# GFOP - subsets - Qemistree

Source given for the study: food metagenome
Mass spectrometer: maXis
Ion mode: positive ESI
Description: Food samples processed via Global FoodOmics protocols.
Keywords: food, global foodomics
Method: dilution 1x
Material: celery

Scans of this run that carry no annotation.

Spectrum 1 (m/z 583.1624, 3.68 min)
245.0663  40,
258.0536  85,
259.0579  122,
347.0959  994,
348.0988  119,
349.0925  40,
583.1638  1000

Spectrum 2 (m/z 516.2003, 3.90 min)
153.0563  78,
162.0202  145,
163.0376  1000,
164.0433  109,
191.1052  86,
209.1148  267,
267.1030  69,
284.1322  389,
387.1603  177,
441.1685  181

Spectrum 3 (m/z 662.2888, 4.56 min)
299.1031  106,
422.1696  72,
464.1834  61,
476.1811  72,
494.1928  1000,
495.1966  247,
496.2061  253,
497.2065  60,
622.0300  67,
633.2920  84

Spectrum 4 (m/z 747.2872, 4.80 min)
299.1071  96,
462.1582  100,
494.1909  1000,
495.1953  390,
496.1992  186,
497.2104  68,
616.2798  68,
643.2670  65,
719.2868  88,
747.2861  327

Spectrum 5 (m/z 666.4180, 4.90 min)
467.3058  42,
485.3279  57,
487.3393  324,
488.3484  111,
622.0296  1000,
623.0441  96

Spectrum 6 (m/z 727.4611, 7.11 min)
599.5046  81,
601.5117  128,
602.5148  45,
727.4601  1000

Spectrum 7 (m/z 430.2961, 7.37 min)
137.0596  238,
147.1171  151,
175.1129  179,
193.1224  338,
313.2742  76,
321.2238  55,
339.2225  58,
349.2177  52,
385.2388  1000,
386.2398  324

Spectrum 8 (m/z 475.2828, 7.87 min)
473.3453  1000,
475.2832  541

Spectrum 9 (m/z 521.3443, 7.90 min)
184.0736  49,
521.3467  1000

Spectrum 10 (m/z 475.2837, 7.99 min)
473.3376  43,
475.2826  1000

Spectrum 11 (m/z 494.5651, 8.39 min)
278.9953  53,
494.5646  1000

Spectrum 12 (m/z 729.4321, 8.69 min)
137.0591  162,
184.0724  215,
277.1768  728,
278.1859  166,
600.5052  236,
601.5222  1000,
602.5221  424,
603.5298  181,
613.4445  504,
614.4534  254

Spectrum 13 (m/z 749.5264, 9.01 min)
148.9959  263,
195.0006  191,
265.2517  67,
313.2724  86,
577.5195  1000,
578.5228  434,
579.5277  127,
623.5029  62,
653.4729  99,
747.4954  72

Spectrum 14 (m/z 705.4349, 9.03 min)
137.0600  182,
249.1846  245,
277.1797  1000,
278.1828  169,
295.1931  119,
576.5063  388,
577.5142  256,
578.5193  120,
589.4471  981,
590.4530  334

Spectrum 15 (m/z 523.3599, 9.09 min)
199.1372  142,
381.3333  175,
521.5917  156,
523.3641  1000

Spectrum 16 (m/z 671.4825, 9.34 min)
175.1312  56,
319.2245  74,
375.2557  122,
575.5024  125,
669.4710  175,
671.4853  1000

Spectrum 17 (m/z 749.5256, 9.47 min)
148.9965  230,
195.0018  106,
239.2372  81,
313.2742  89,
577.5198  1000,
578.5225  448,
579.5301  95,
603.5291  126,
625.5145  77,
747.4913  106

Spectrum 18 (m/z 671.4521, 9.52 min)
317.2036  102,
335.1830  210,
337.2781  104,
373.2383  71,
391.2063  92,
575.4991  111,
577.5175  82,
668.4606  54,
669.4722  622,
671.4540  1000

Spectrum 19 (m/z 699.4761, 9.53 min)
183.0391  147,
313.2736  185,
573.4887  167,
575.5020  613,
576.5043  164,
577.5204  1000,
578.5250  178,
599.5034  114,
603.5428  152,
699.4772  706

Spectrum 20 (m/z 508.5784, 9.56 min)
506.5644  52,
508.5811  1000

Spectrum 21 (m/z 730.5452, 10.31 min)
148.9977  57,
183.0414  81,
265.2522  145,
339.2905  117,
601.5184  135,
602.5257  63,
603.5351  1000,
604.5394  354,
605.5426  100,
727.5143  57

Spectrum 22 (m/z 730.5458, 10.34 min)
183.0400  75,
247.2413  54,
265.2531  121,
339.2892  108,
601.5174  133,
602.5220  71,
603.5355  1000,
604.5397  344,
605.5417  104,
727.5165  58

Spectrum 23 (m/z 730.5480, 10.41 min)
148.9958  52,
183.0403  82,
265.2518  155,
339.2891  117,
601.5164  138,
602.5211  75,
603.5360  1000,
604.5391  417,
605.5424  87,
727.5159  47

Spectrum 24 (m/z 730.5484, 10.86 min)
135.1156  54,
148.9971  68,
183.0405  89,
265.2513  131,
339.2918  127,
601.5184  103,
603.5361  1000,
604.5409  382,
605.5417  99,
727.5190  60

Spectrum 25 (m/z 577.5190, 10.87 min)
95.0858  160,
97.1006  109,
109.0978  93,
121.1012  69,
135.1166  68,
239.2322  70,
265.2541  134,
266.2576  93,
575.4974  66,
577.5215  1000

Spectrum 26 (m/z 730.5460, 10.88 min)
135.1167  61,
183.0413  90,
265.2531  117,
339.2898  116,
601.5174  82,
602.5227  53,
603.5350  1000,
604.5376  369,
605.5439  100,
727.5167  54

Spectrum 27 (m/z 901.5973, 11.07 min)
417.2486  39,
475.2936  32,
591.3737  69,
649.4084  39,
707.4524  32,
765.5018  42,
878.5896  32,
881.5910  32,
899.1304  41,
901.5979  1000

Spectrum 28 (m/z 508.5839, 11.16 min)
226.2164  34,
254.2461  459,
255.2528  37,
271.2729  109,
281.2971  56,
282.2789  492,
283.2818  57,
299.3072  68,
310.3120  45,
508.5822  1000

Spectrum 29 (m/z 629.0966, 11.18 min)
496.3326  53,
629.0932  1000

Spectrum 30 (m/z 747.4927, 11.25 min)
148.9969  1000,
265.2527  138,
469.2673  145,
603.5360  878,
604.5383  249,
605.5364  91,
625.5163  506,
626.5194  132,
745.4714  92,
747.4915  667

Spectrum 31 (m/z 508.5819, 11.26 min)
254.2499  48,
508.5822  1000

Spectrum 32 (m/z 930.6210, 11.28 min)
87.0425  63,
533.3325  56,
577.5085  55,
591.3709  55,
601.5189  60,
602.5278  58,
603.5286  47,
649.4153  80,
707.4385  65,
930.6185  1000

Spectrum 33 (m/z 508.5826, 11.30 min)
507.3278  108,
508.5183  61,
508.5822  1000

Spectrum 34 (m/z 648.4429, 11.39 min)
337.1061  58,
447.2936  54,
467.3110  58,
648.4411  1000

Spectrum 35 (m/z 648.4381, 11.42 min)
351.2247  42,
380.2484  67,
389.2543  61,
409.2678  46,
447.2885  58,
496.3259  51,
621.4194  55,
645.4731  39,
646.5636  48,
648.4389  1000

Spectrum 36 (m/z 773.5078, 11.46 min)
195.0038  43,
327.2292  63,
328.2293  34,
469.2704  59,
491.2544  97,
603.5331  43,
771.4930  124,
773.5071  1000

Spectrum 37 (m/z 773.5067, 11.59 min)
327.2285  139,
469.2731  86,
491.2548  103,
492.2521  40,
603.5455  64,
771.4889  136,
773.5070  1000

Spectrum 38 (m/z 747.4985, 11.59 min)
148.9971  1000,
469.2700  191,
601.5167  110,
603.5351  707,
604.5424  246,
623.4986  126,
625.5158  528,
626.5246  114,
745.4838  163,
747.4916  817

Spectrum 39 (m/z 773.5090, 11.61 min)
170.9792  69,
327.2258  138,
469.2709  99,
491.2536  111,
492.2602  46,
603.5381  60,
771.4921  166,
773.5086  1000

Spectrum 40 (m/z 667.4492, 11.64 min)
394.2452  48,
481.3095  50,
651.7568  47,
667.4529  1000

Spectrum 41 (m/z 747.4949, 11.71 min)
148.9971  1000,
469.2673  171,
601.5194  113,
603.5339  520,
604.5378  239,
623.4969  97,
625.5159  477,
626.5242  112,
745.4758  205,
747.4910  639

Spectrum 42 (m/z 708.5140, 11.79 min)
439.2039  94,
495.2676  636,
496.2663  155,
551.3279  795,
552.3362  347,
607.3921  1000,
608.3931  387,
663.4556  684,
664.4615  317,
705.7997  59

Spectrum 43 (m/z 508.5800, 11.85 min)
256.2987  48,
508.5847  1000

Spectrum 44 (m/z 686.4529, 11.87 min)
475.2889  52,
683.4251  57,
686.4507  1000

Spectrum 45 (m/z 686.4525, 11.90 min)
510.3307  45,
533.3262  51,
591.3677  45,
683.4506  66,
686.4476  1000

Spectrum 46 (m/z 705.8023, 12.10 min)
452.2888  80,
568.3665  58,
576.5110  56,
577.5169  245,
578.5281  94,
690.1257  145,
690.4621  62,
705.8021  1000

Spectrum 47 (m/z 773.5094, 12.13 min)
327.2281  70,
469.2709  160,
489.2264  39,
491.2518  68,
492.2674  47,
603.5344  38,
771.4943  390,
773.5072  1000

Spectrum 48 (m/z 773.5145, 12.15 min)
327.2346  96,
469.2707  60,
491.2450  112,
603.5380  55,
771.4963  320,
773.5090  1000

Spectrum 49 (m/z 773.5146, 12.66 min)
170.9806  70,
327.2274  114,
328.2284  36,
467.2563  31,
469.2713  109,
470.2745  82,
491.2449  63,
492.2535  31,
771.4976  351,
773.5068  1000

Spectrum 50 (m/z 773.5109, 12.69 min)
170.9758  47,
211.0079  33,
325.2162  50,
327.2245  83,
469.2625  58,
489.2356  32,
491.2482  114,
492.2571  35,
771.4905  397,
773.5083  1000

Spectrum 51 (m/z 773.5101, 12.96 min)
170.9777  49,
327.2303  138,
435.2266  31,
469.2711  100,
470.2790  35,
489.2351  31,
491.2520  103,
492.2524  52,
771.4940  323,
773.5075  1000

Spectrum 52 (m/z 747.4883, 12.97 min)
148.9969  912,
469.2719  178,
601.5236  225,
603.5370  532,
604.5372  204,
623.5059  289,
625.5212  486,
626.5171  141,
745.4782  547,
747.4943  1000

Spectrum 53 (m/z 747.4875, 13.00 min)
148.9967  854,
469.2686  187,
601.5183  161,
603.5383  518,
604.5375  148,
623.5005  295,
625.5161  423,
744.8445  127,
745.4773  546,
747.4931  1000

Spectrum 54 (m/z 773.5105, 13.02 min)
170.9775  61,
325.2136  24,
327.2259  127,
328.2296  21,
469.2725  132,
470.2705  22,
491.2523  117,
492.2593  30,
771.4955  300,
773.5084  1000

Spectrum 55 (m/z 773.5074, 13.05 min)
170.9788  56,
325.2083  30,
327.2265  94,
469.2707  77,
470.2778  27,
489.2377  27,
491.2521  100,
492.2517  47,
771.4937  341,
773.5070  1000

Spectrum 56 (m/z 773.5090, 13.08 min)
170.9779  49,
195.0027  72,
325.2097  24,
327.2281  115,
328.2289  30,
469.2671  92,
491.2515  146,
492.2535  44,
771.4915  300,
773.5089  1000
